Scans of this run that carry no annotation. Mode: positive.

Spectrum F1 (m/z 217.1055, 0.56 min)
105.0348 162
124.0812 76
156.1394 69
179.0037 134
197.0102 129
215.0219 226
215.1290 252
217.1067 999

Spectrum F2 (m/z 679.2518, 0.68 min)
337.1045 498
338.1089 90
365.1365 999
366.1394 247
367.1414 41

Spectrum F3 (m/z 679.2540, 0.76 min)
337.1057 525
338.1111 118
365.1368 999
366.1414 184

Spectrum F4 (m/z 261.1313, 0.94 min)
107.0845 35
118.0476 159
125.0974 39
126.9857 21
127.0519 69
144.0617 48
144.9924 29
151.0308 25
151.0701 48
162.0824 83
165.0394 27
171.0868 418
173.0495 34
180.0910 138
199.0646 98
217.0740 171
235.0881 28
261.1318 999

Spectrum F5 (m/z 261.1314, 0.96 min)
107.0878 40
118.0471 101
125.0958 43
127.0533 63
143.1077 67
144.0629 130
151.0701 58
159.0320 35
162.0807 62
171.0864 499
180.0919 282
181.0545 34
187.0353 33
191.0560 37
199.0671 76
217.0755 290
235.0889 68
261.1317 999

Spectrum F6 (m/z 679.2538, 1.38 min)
337.1058 487
338.1089 86
365.1382 999
366.1428 210
367.1440 33

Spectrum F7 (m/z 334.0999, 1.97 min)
105.0346 309
149.0608 999
150.0642 146
215.0236 33

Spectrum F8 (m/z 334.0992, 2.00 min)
105.0344 247
149.0611 999
150.0646 102

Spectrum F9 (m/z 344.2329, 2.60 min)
89.0611 999
90.0651 55
105.0354 317
107.0713 51
133.0881 906
134.0922 43
163.0785 341
164.0823 41
177.1149 252
183.0807 32
239.1521 35
283.1805 44
327.2051 83

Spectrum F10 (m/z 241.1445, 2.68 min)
95.0530 47
105.0356 130
109.0661 45
111.0328 83
123.0833 60
126.0576 999
127.0609 64
133.1031 54
149.1014 57
163.0752 47
215.0245 47
215.0629 54
233.0748 49
241.1434 172

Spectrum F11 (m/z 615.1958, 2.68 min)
261.0656 34
301.0799 113
337.0495 31
337.1098 999
338.1123 245

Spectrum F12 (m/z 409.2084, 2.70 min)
149.0627 23
233.0747 25
237.1071 22
345.1888 22
347.1722 60
391.2005 696
392.2032 189
407.1953 223
409.2025 999

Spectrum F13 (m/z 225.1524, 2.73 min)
95.0870 52
96.0700 142
105.0370 83
109.0765 97
110.0856 35
119.0894 30
121.0674 33
123.0836 70
123.1186 31
136.1038 48
149.0992 36
179.1574 255
180.1596 53
181.0518 51
197.0161 42
206.1208 34
207.1525 999
208.1572 74

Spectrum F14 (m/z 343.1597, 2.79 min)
105.0353 997
106.0381 81
163.0779 999
164.0810 122
181.0540 53
181.0892 32
197.0147 34
211.0802 36
233.0785 32
341.1999 50

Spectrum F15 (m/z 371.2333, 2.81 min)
89.0612 999
90.0648 35
133.0882 776
134.0921 35
177.1157 147

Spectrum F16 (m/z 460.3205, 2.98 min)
89.0618 473
133.0887 999
177.1153 579
213.0483 111
221.1429 121
229.0793 124
231.0578 360
247.0888 352
249.0691 489
287.0864 259
305.0959 728
306.1009 91
415.2616 473
416.2592 93
440.1844 448
441.1870 128
458.1945 655
460.3216 244

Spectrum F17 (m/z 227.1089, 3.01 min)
105.0351 109
105.0716 72
119.0048 108
121.0310 999
122.0339 82
133.1020 70
137.0139 71
139.0547 76
145.0187 71
154.1247 95
161.0687 255
163.0299 129
165.0558 198
181.0421 125
189.0461 113
205.0945 92
207.0586 289
207.1537 109

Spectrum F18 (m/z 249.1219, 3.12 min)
128.0647 474
129.0727 686
131.0882 335
141.0730 439
142.0803 340
144.0596 446
157.0682 480
159.0840 999
161.0660 343
163.0316 291
170.0755 435
171.0841 284
187.0799 375
189.0566 308
203.0748 510
204.0828 522
207.0578 341
249.1185 537

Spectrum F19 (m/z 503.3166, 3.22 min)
87.0466 60
89.0617 999
90.0646 99
131.0752 35
133.0890 927
134.0925 47
177.1165 234
221.1432 34

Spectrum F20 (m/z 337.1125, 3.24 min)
98.9780 35
112.0877 53
128.9882 47
136.0652 133
137.0688 72
148.0641 48
149.0593 35
151.0684 61
167.0749 73
189.0097 38
215.0300 81
219.1045 64
229.0598 42
247.0511 36
249.1200 84
335.1567 69
335.1992 36
337.1127 999

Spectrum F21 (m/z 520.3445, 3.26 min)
89.0622 613
103.0430 96
133.0892 999
134.0935 69
151.0432 85
177.1174 336
181.0498 66
219.1077 119
221.1451 59
249.1170 253
250.1156 85
261.1134 71
267.1630 75
279.1300 55
281.1422 55
307.1617 82
337.1110 140
503.3144 120

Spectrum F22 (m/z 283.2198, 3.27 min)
70.0670 999
71.0717 70
112.0898 518
113.0916 49
123.0451 75
171.0683 32
181.0535 198
197.0162 34
215.0276 35
219.0245 42
265.1463 68
265.1967 35
283.2209 54

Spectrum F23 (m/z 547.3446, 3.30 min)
87.0457 100
89.0620 834
90.0637 35
131.0737 65
133.0893 999
134.0926 90
177.1167 300
181.0540 53
221.1449 37
337.1142 179
338.1169 41
545.2122 46

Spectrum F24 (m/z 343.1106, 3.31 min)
95.0511 49
105.0364 471
130.1260 34
140.0489 116
153.0591 85
155.0735 70
163.0796 539
164.0844 45
171.0695 41
181.0541 999
182.0583 86
341.2054 38

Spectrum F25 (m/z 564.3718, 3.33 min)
89.0618 687
103.0409 83
133.0891 999
134.0935 96
177.1166 478
181.0537 166
221.1398 78
249.1176 239
261.0481 93
267.1645 496
307.1586 90
319.1112 94
321.1362 83
323.1526 158
337.1122 218
365.1415 85
547.3440 145
548.3568 66

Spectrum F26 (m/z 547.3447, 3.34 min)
89.0616 368
133.0896 386
134.0930 88
151.0417 83
167.0741 119
177.1168 167
181.0538 189
203.0767 70
233.0827 157
263.0875 73
267.1634 791
301.1047 149
305.1408 178
307.1553 280
319.1143 219
337.1112 999
338.1139 178
545.2765 96

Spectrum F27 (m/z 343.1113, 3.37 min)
105.0359 573
106.0393 41
125.0622 38
137.0628 275
140.0509 96
153.0591 56
155.0743 45
163.0793 668
164.0843 70
171.0679 48
181.0542 999
182.0575 100
199.0642 33
341.2020 45

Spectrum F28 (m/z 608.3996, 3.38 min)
87.0465 47
89.0623 555
131.0746 55
133.0893 999
134.0930 86
175.0999 50
177.1167 445
178.1208 38
221.1448 108
265.1705 44
267.1639 381
268.1674 49
309.1991 33
365.1451 62
591.3734 240
592.3740 68
608.3992 91

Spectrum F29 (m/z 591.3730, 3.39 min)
87.0462 89
89.0620 759
107.0732 38
133.0894 999
134.0928 65
175.1019 38
177.1170 313
178.1208 35
221.1431 49
267.1631 79
275.0972 41
315.1661 32
337.1114 34

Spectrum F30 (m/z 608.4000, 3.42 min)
89.0626 127
103.0408 44
133.0896 268
177.1176 100
181.0551 33
267.1628 999
268.1664 132
291.1261 48
293.1425 41
337.1166 48
363.1491 39
365.1472 139
367.1806 37
367.2142 34
591.3729 56

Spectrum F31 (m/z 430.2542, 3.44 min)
81.0723 45
99.0465 62
102.0928 69
115.0411 150
123.1200 201
159.0704 413
167.0733 54
176.0979 63
216.1287 999
217.1309 166
227.0653 40
240.0909 49
242.1453 51
245.0760 90
263.0866 120
301.1087 69
319.1132 117
430.2532 69

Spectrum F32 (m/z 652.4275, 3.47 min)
89.0621 215
133.0894 353
134.0931 32
177.1170 151
221.1461 38
307.1601 41
337.1137 999
338.1169 205
635.3997 74
652.4293 40

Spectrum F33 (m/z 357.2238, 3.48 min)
81.0717 97
84.0839 86
99.0463 213
102.0936 142
105.0363 137
115.0424 310
123.1199 368
143.0979 497
145.0538 239
159.0693 552
163.0798 199
202.1127 779
203.1163 95
216.1289 999
217.1321 101
228.1300 64
250.1616 127
324.2256 88

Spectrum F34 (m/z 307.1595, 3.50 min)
95.0493 28
97.0696 29
105.0334 33
107.0904 50
109.0317 35
109.0674 35
123.0855 39
166.0646 96
167.0710 29
189.0489 35
215.0322 28
227.0667 71
245.0771 119
249.1218 29
263.0866 117
289.1495 119
305.1430 203
307.1592 999

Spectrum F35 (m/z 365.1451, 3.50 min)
105.0352 207
125.1019 88
149.0630 88
163.0774 99
189.0965 66
211.0978 70
245.0748 246
251.1320 87
263.0875 193
267.0641 67
285.0743 98
347.1835 109
349.2051 162
350.2134 73
351.2321 91
363.1540 87
363.1882 158
365.1453 999

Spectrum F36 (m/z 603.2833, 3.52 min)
181.0541 44
227.0650 58
245.0762 230
263.0869 546
264.0905 57
281.0979 38
415.1742 999
416.1781 210
417.1773 38
433.1842 51

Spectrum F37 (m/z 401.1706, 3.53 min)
167.0756 48
211.0996 999
212.1030 122
213.1046 33
217.0914 39
229.0969 75
247.1093 63
249.1011 51
263.0877 32
272.1572 56
315.0940 40
337.1667 43
355.1797 55
383.1737 123

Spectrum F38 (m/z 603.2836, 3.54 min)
181.0543 60
227.0649 64
245.0764 249
263.0872 681
264.0899 66
281.0989 51
415.1746 999
416.1779 224
417.1788 35
433.1853 62

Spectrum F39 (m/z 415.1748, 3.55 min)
167.0741 32
171.0381 32
173.0643 56
189.0481 53
205.0926 41
209.0536 56
217.0913 44
227.0638 314
245.0761 916
246.0811 74
263.0869 999
264.0905 103
281.0986 69
415.1739 72

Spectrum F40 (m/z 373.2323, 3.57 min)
95.0881 144
107.0886 119
109.1042 807
119.0887 192
121.1050 116
123.0837 118
123.1208 130
133.1042 223
135.1203 999
136.1235 119
137.1001 409
149.0631 114
149.1363 128
151.1160 164
151.1522 324
175.1532 526
193.1638 834
211.1750 705

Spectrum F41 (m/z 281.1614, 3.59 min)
98.9774 77
105.0729 76
107.0522 999
108.0555 65
116.9885 47
121.0679 42
133.0683 475
134.0720 46
145.0683 87
147.0845 331
148.0888 33
159.0011 36
159.0847 37
161.1015 102
187.1179 127
207.0383 46
225.0485 66

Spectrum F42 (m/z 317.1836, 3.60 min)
105.0363 188
107.0521 999
108.0551 66
133.0685 244
145.0689 74
147.0846 116
149.0638 458
150.0671 51
161.1021 41
187.1165 83

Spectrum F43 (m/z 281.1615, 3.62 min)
98.9784 81
105.0729 84
107.0521 999
108.0563 68
116.9886 57
121.0686 39
133.0683 516
134.0718 62
145.0686 81
147.0843 259
148.0877 40
159.0005 36
159.0861 51
161.1010 86
177.0123 46
187.1175 71
207.0400 40
225.0505 69

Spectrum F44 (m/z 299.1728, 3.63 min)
105.0369 81
107.0521 999
108.0547 56
123.0838 57
133.0682 124
139.0787 63
145.1071 65
147.0850 80
149.0634 98
163.1163 56
181.1261 63
187.1145 77
189.1293 58
191.1134 65
211.0794 83
249.1073 134
249.1608 68
297.1772 97

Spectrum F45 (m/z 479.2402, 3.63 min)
107.0520 999
108.0555 69
131.0519 33
133.0681 230
145.0703 80
147.0843 129
149.0636 65
161.1013 66
173.0649 61
187.1165 274
188.1219 73
233.0869 36
267.1640 52
279.1445 50
281.1611 177
282.1624 32
477.2778 50
479.2368 45

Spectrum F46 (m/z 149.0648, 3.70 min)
77.0414 232
95.0523 316
105.0383 999
106.0422 74
149.0648 150

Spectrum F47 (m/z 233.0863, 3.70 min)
77.0389 121
95.0526 154
105.0380 583
106.0409 215
137.0185 69
150.0708 62
160.9959 111
179.0076 282
180.0107 87
197.0177 577
198.0222 251
199.0240 68
201.0102 83
215.0314 999
216.0331 391
217.0330 85
219.0202 137
233.0867 639

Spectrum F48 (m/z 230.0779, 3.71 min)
77.0418 61
95.0523 116
105.0372 999
106.0405 84
149.0647 659
150.0683 80
160.9966 92
163.0333 34
179.0081 189
197.0189 337
215.0296 554
216.0329 41

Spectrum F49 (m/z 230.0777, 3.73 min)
77.0411 64
95.0522 116
105.0372 999
106.0404 83
149.0647 659
150.0683 71
160.9967 86
163.0331 44
179.0074 230
181.0444 35
197.0186 385
215.0296 603
216.0330 50

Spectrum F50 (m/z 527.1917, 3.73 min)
153.0599 93
155.0751 36
181.0555 999
182.0589 104
185.0868 229
199.0664 52
325.1021 61

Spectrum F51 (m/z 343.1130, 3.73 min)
105.0370 942
106.0392 83
107.0518 46
131.0525 79
140.0508 107
149.0645 358
150.9889 69
153.0593 77
163.0807 479
181.0557 999
182.0596 101
195.0151 61
212.9923 87
238.0660 47
239.0076 123
265.0238 74
283.0350 422
284.0395 58

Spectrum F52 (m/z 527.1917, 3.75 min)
153.0596 92
155.0748 41
181.0554 999
182.0590 107
185.0869 233
199.0664 49
325.1030 61

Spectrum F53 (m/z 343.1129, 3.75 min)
105.0366 999
106.0427 38
119.0890 30
131.0554 46
135.0861 30
137.0656 52
140.0515 49
149.0633 122
153.0598 64
153.0963 47
163.0808 676
164.0849 89
171.0711 40
181.0549 604
182.0592 32
215.0294 49
239.0072 53
283.0345 119

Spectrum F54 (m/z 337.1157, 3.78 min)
95.0509 64
105.0366 999
106.0405 68
149.0656 282
160.9961 147
163.0340 227
179.0080 271
181.0448 182
197.0182 410
207.0604 103
215.0300 876
230.0771 782
267.0648 279
285.0743 542
286.0710 72
321.2286 130
335.1936 147
337.1144 619

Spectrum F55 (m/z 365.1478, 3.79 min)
99.0474 106
105.0379 374
123.0845 127
125.0656 103
147.0812 98
149.0687 132
165.0958 109
167.0767 112
197.0235 107
205.0853 155
215.0304 264
251.1337 717
252.1348 118
265.1454 130
347.2027 124
349.2095 621
363.1927 364
365.1451 999

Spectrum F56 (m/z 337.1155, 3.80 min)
105.0369 396
123.0822 63
149.0643 166
151.0774 84
160.9970 93
179.0066 78
181.0495 87
197.0172 280
215.0296 490
225.0726 61
230.0790 266
251.1318 92
267.0629 115
285.0742 242
317.1814 94
321.2253 62
335.1918 721
337.1169 999

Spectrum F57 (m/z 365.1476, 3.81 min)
105.0366 124
111.0831 61
123.0832 60
145.1078 64
149.0655 91
167.0734 56
197.0183 64
215.0297 145
233.1186 61
251.1327 999
252.1366 141
285.0748 88
293.1450 113
309.1808 79
349.2082 399
350.2122 76
363.1906 133
365.1456 523

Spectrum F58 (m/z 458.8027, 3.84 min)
73.0308 54
89.0619 74
105.0369 81
133.0920 128
136.0841 50
177.1163 58
181.0541 67
195.1115 56
197.0189 49
215.0300 89
233.0852 999
234.0896 77
249.1530 267
267.0641 116
285.0745 90
456.2681 66
457.2106 59
457.2560 88

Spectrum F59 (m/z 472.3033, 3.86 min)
73.0322 255
87.0483 167
89.0628 770
102.0703 185
105.0373 80
124.0859 184
133.0901 999
149.0652 129
177.1176 238
215.0300 131
233.0866 284
261.1153 90
265.1517 130
285.0726 130
469.1604 80
469.2126 98
469.2574 146
469.2870 127

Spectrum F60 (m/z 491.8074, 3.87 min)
89.0620 975
133.0905 999
144.0825 299
149.0647 171
155.1054 217
166.0939 195
177.1170 517
233.0853 366
267.0625 213
277.1001 157
279.1641 145
281.1847 165
283.1591 142
285.0710 168
301.1059 246
311.0872 140
469.2700 224
489.2809 293

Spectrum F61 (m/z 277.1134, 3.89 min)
105.0390 54
107.0540 46
116.0647 32
119.0872 46
129.0749 45
135.0840 35
137.1003 38
145.0991 36
149.1012 37
155.0916 36
157.1046 34
177.1168 36
199.0864 35
211.0830 172
223.0830 35
225.0968 72
237.0974 56
277.1124 999

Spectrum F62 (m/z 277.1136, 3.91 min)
91.0599 33
95.0893 32
105.0373 67
105.0735 36
107.0525 31
107.0897 40
109.1050 31
117.0728 41
131.0919 37
135.1229 34
149.1016 57
159.0018 33
197.0180 51
199.0831 36
211.0826 32
215.0295 45
225.0649 37
277.1142 999

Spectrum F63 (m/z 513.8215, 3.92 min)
89.0628 633
124.0867 176
127.0442 227
133.0908 999
135.1223 189
144.0813 186
149.0662 181
175.1547 154
177.1181 291
181.0573 186
193.1627 282
211.1774 303
215.0278 187
233.0849 280
303.1287 180
303.1684 146
305.1462 550
511.2588 162

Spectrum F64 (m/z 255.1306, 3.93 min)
95.0573 36
95.0881 106
97.0718 36
105.0373 679
105.0725 36
106.0404 86
109.0656 44
109.1058 60
121.0319 174
137.1004 44
141.0959 50
149.0651 999
150.0691 93
151.0816 38
155.1129 98
169.0944 80
222.1669 36

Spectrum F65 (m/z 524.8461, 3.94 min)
80.0577 73
87.0477 134
89.0630 800
102.0713 114
124.0846 77
131.0757 73
133.0903 999
137.0645 66
144.0814 103
155.1037 123
177.1187 482
178.1209 73
181.0548 294
185.0878 60
211.1439 64
221.1455 80
265.1756 63
523.2983 161

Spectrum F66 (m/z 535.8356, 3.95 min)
87.0460 73
89.0630 568
102.0712 89
124.0867 139
131.0754 69
133.0903 999
144.0830 372
166.0971 210
175.1036 69
177.1183 561
178.1199 82
188.1091 102
221.1456 154
277.1054 91
325.1333 100
337.1141 144
347.1781 171
533.3059 155

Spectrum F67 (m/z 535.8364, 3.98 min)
73.0302 241
80.0578 147
87.0468 154
89.0629 904
102.0711 263
124.0853 425
133.0904 999
146.0983 125
163.0832 85
177.1177 400
178.1225 84
181.0566 97
261.1123 97
277.1017 221
325.1382 355
333.0793 101
337.1150 270
533.2883 139

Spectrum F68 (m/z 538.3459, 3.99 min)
73.0330 116
80.0581 224
87.0475 233
89.0628 849
102.0713 374
124.0850 329
133.0911 999
146.0982 106
149.0652 216
177.1175 381
181.0570 144
243.1007 131
261.1108 357
325.1389 277
331.1649 127
337.1161 415
535.2984 138
535.3325 172

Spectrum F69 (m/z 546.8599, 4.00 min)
89.0629 86
133.0900 111
177.1176 35
233.0867 138
337.1164 999
338.1198 176

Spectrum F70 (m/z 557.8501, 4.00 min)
80.0571 129
89.0630 595
102.0712 127
124.0858 144
131.0754 93
133.0901 999
144.0822 222
149.0651 221
151.0433 112
177.1182 333
221.1440 108
241.0793 105
259.0960 232
277.1031 314
285.0772 95
349.2120 150
555.2066 106
556.2089 99

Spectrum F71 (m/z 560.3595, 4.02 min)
73.0323 140
80.0573 131
87.0477 262
89.0633 728
102.0716 294
124.0851 241
133.0906 897
134.0945 94
146.1016 107
151.0441 124
155.1060 115
177.1181 403
249.1528 183
337.1165 999
338.1152 122
349.1723 83
349.2080 113
557.3152 91

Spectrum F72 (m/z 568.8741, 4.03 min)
73.0306 73
87.0474 86
89.0625 600
102.0702 105
105.0381 58
124.0854 110
131.0741 55
133.0904 999
144.0817 140
155.1095 58
165.0959 54
177.1189 437
181.0569 74
184.0801 127
221.1454 109
261.1083 83
337.1167 108
567.3216 263

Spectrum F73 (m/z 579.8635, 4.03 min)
87.0473 125
89.0632 945
124.0462 142
124.0860 164
133.0907 999
144.0826 450
146.0979 139
166.0975 170
177.1192 797
188.1083 123
221.1507 191
267.1659 561
268.0931 147
337.1196 429
339.1306 182
365.1529 152
366.1550 211
577.3521 123

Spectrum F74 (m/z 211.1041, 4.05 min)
77.0418 53
95.0521 104
105.0374 999
106.0419 61
149.0652 479
150.0681 31

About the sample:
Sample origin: Homo sapiens
MS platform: maXis
Preparation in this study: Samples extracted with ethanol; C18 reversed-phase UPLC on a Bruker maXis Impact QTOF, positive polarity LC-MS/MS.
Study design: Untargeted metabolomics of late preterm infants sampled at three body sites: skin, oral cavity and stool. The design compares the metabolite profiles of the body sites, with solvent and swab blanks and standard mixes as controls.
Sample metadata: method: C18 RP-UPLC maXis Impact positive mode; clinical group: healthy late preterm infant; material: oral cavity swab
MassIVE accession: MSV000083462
